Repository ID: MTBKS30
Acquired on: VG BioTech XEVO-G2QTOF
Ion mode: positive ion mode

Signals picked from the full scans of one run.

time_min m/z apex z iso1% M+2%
3.26 353.091 4.5e2 - - -
3.26 186.958 5.4e2 - - -
3.27 186.955 4.1e2 - - -
3.27 393.051 3.6e2 - - -
3.27 472.232 3.3e2 - - -
3.28 478.653 3.2e2 - - -
3.28 293.123 5.0e2 - - -
3.28 405.176 3.4e2 - - -
3.28 478.160 6.9e2 - - -
3.28 110.019 5.3e2 - - -
3.29 128.950 4.4e2 - - -
3.29 294.121 3.9e2 - - -
3.29 393.054 3.8e2 - - -
3.30 365.060 3.3e2 - - -
3.30 423.190 3.9e2 - - -
3.30 405.171 3.4e2 - - -
3.30 423.178 7.3e2 - - -
3.30 478.159 5.0e2 - - -
3.30 177.051 3.1e2 - - -
3.31 130.966 6.2e2 - - -
3.31 111.019 3.7e2 - - -
3.31 110.020 5.5e2 - - -
3.31 478.654 4.2e2 - - -
3.31 186.960 5.0e2 - - -
3.31 423.172 4.8e2 - - -
3.31 393.049 3.1e2 - - -
3.31 595.178 3.1e2 - - -
3.32 478.151 6.9e2 - - -
3.32 195.059 4.4e2 - - -
3.32 365.066 3.9e2 - - -
3.32 423.179 3.6e2 - - -
3.32 141.959 3.4e2 - - -
3.33 207.064 4.5e2 - - -
3.33 393.057 3.9e2 - - -
3.34 128.950 4.9e2 - - -
3.34 469.148 5.3e2 - - -
3.34 178.060 3.9e2 - - -
3.34 111.022 4.7e2 - - -
3.35 169.974 3.3e2 - - -
3.35 395.078 3.1e2 - - -
3.35 353.090 3.5e2 - - -
3.36 478.152 3.4e2 - - -
3.36 182.987 3.4e2 - - -
3.36 186.956 3.2e2 - - -
3.36 111.021 3.6e2 - - -
3.36 391.057 4.1e2 1 27 -
3.36 762.098 5.3e2 - - -
3.37 408.011 6.2e2 - - -
3.37 559.109 6.4e2 - - -
3.37 763.113 5.3e2 - - -
3.37 217.540 4.7e2 - - -
3.37 288.018 3.7e2 - - -
3.38 470.156 5.3e2 - - -
3.38 374.076 4.4e2 - - -
3.38 145.032 4.5e2 - - -
3.38 709.185 3.1e2 - - -
3.38 409.031 4.2e2 - - -
3.38 400.178 3.6e2 - - -
3.38 399.147 4.8e2 - - -
3.38 763.137 4.3e2 - - -
3.39 372.128 7.9e2 - - -
3.39 761.115 5.5e2 - - -
3.39 560.121 7.5e2 - - -
3.39 1115.204 5.9e2 - - -
3.39 763.100 4.6e2 - - -
3.39 560.611 4.0e2 - - -
3.39 1116.226 5.5e2 - - -
3.39 392.040 3.4e2 - - -
3.39 374.068 3.2e2 - - -
3.39 1115.223 3.2e2 - - -
3.39 551.125 8.7e2 2 47 -
3.39 762.131 5.4e2 - - -
3.39 377.082 4.0e2 - - -
3.39 558.110 3.5e2 - - -
3.39 372.119 3.4e2 - - -
3.39 392.058 3.2e2 - - -
3.39 707.187 6.6e2 - - -
3.40 145.027 7.2e2 - - -
3.40 408.019 6.2e2 - - -
3.40 736.152 5.5e2 - - -
3.40 209.153 3.4e2 - - -
3.40 399.155 4.7e2 - - -
3.40 1117.235 3.9e2 - - -
3.40 409.021 3.5e2 - - -
3.40 761.079 3.4e2 - - -
3.40 392.049 5.6e2 - - -
3.40 550.626 3.5e2 - - -
3.40 709.193 3.2e2 - - -
3.40 401.167 3.7e2 - - -
3.40 372.133 6.2e2 - - -
3.40 357.108 4.5e2 - - -
3.40 1114.190 4.1e2 - - -
3.40 515.111 3.2e2 - - -
3.40 551.621 3.0e2 - - -
3.40 560.110 6.5e2 - - -
3.40 763.122 6.1e2 - - -
3.40 559.623 5.3e2 - - -
3.40 111.044 5.3e2 - - -
3.40 601.085 4.6e2 - - -
3.41 145.028 6.9e2 - - -
